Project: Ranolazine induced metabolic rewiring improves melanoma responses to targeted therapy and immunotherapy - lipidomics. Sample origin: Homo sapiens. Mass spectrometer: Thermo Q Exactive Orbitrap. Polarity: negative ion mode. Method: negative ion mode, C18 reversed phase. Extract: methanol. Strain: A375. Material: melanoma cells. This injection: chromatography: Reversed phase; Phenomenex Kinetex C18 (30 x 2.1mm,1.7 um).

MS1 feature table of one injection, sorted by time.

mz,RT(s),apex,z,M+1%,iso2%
143.0451,46,5.5e4,-,-,-
156.9800,46,1.9e4,-,-,-
141.0546,46,1.8e4,-,-,-
219.0069,46,1.7e4,-,-,-
237.9737,46,1.6e4,-,-,-
150.8885,46,1.4e4,-,-,-
170.0814,46,1.4e4,-,-,-
208.1087,46,1.3e4,-,-,-
144.1101,46,1.3e4,-,-,-
293.1758,46,1.1e4,-,-,-
157.0609,46,1.1e4,-,-,-
210.8482,46,9.3e3,-,-,-
311.2952,46,9.3e3,-,-,-
390.1318,47,3.1e4,-,-,-
715.2760,47,2.4e4,1,58,-
170.1178,47,2.3e4,-,-,-
416.9141,47,2.1e4,-,-,-
177.9674,47,1.9e4,-,-,-
299.1866,47,1.5e4,-,-,-
367.9355,47,1.4e4,-,-,-
255.1352,47,1.3e4,-,-,-
223.1449,47,1.3e4,-,-,-
228.1601,47,1.2e4,-,-,-
139.0389,47,1.1e4,-,-,-
256.1997,47,1.0e4,-,-,-
218.9986,47,9.2e3,-,-,-
287.9942,47,8.5e3,-,-,-
483.0567,47,6.6e4,1,45,-
400.1414,47,3.5e4,1,38,-
421.1344,47,2.7e4,-,-,-
417.3932,47,2.4e4,-,-,-
285.9324,47,1.7e4,-,-,-
221.1291,47,1.4e4,-,-,-
389.1827,47,1.1e4,-,-,-
236.9647,47,1.0e4,-,-,-
179.8594,47,8.7e3,-,-,-
166.0612,47,7.2e3,-,-,-
181.9465,48,3.1e4,-,-,-
174.9917,48,3.0e4,-,-,-
336.8879,48,2.3e4,-,-,-
139.0866,48,1.7e4,-,-,-
137.0345,48,1.3e4,-,-,-
252.0956,48,1.2e4,-,-,-
283.1553,48,1.0e4,-,-,-
193.0863,48,9.7e3,-,-,-
214.9055,48,9.4e3,-,-,-
196.0973,48,9.0e3,-,-,-
386.9428,48,8.7e3,-,-,-
593.1223,48,8.4e3,-,-,-
283.1189,48,8.4e3,-,-,-
389.2190,48,7.8e3,-,-,-
135.8937,48,4.6e4,-,-,-
534.0939,48,3.6e4,-,-,-
346.0563,48,3.5e4,-,-,-
169.0974,48,2.6e4,-,-,-
156.0656,48,1.4e4,-,-,-
183.0767,48,1.4e4,-,-,-
167.1069,48,1.1e4,-,-,-
178.8835,48,9.8e3,-,-,-
175.9617,48,9.2e3,-,-,-
236.1040,48,8.5e3,-,-,-
282.2446,48,8.5e3,-,-,-
418.1881,48,6.0e4,-,-,-
183.1132,48,3.1e4,-,-,-
421.1672,48,2.6e4,-,-,-
418.0448,48,2.1e4,-,-,-
416.9222,48,2.1e4,-,-,-
455.0653,48,1.6e4,-,-,-
205.1089,48,1.6e4,-,-,-
254.9589,48,1.3e4,-,-,-
147.0553,48,1.2e4,-,-,-
163.0756,48,1.0e4,-,-,-
314.9052,48,9.9e3,-,-,-
295.9117,48,9.2e3,-,-,-
271.1554,48,9.1e3,-,-,-
213.1241,48,8.0e3,-,-,-
194.9052,49,8.7e4,-,-,-
167.0817,49,2.7e4,-,-,-
177.0774,49,1.2e4,-,-,-
133.0395,49,1.1e4,-,-,-
299.0266,49,9.2e3,-,-,-
161.0446,49,8.8e3,-,-,-
182.8558,49,7.9e3,-,-,-
190.0979,49,2.4e4,-,-,-
146.0713,49,1.4e4,-,-,-
142.0499,49,1.3e4,-,-,-
135.0552,49,1.2e4,-,-,-
723.2624,49,1.1e4,-,-,-
317.1246,49,9.8e3,-,-,-
154.0976,49,9.6e3,-,-,-
206.9056,49,8.6e3,-,-,-
241.2235,49,8.0e3,-,-,-
131.0603,49,7.8e3,-,-,-
482.0607,50,1.9e4,-,-,-
179.0818,50,1.7e4,-,-,-
204.1138,50,1.4e4,-,-,-
188.0823,50,1.3e4,-,-,-
185.0924,50,1.3e4,-,-,-
225.1242,50,1.2e4,-,-,-
151.0754,50,1.2e4,-,-,-
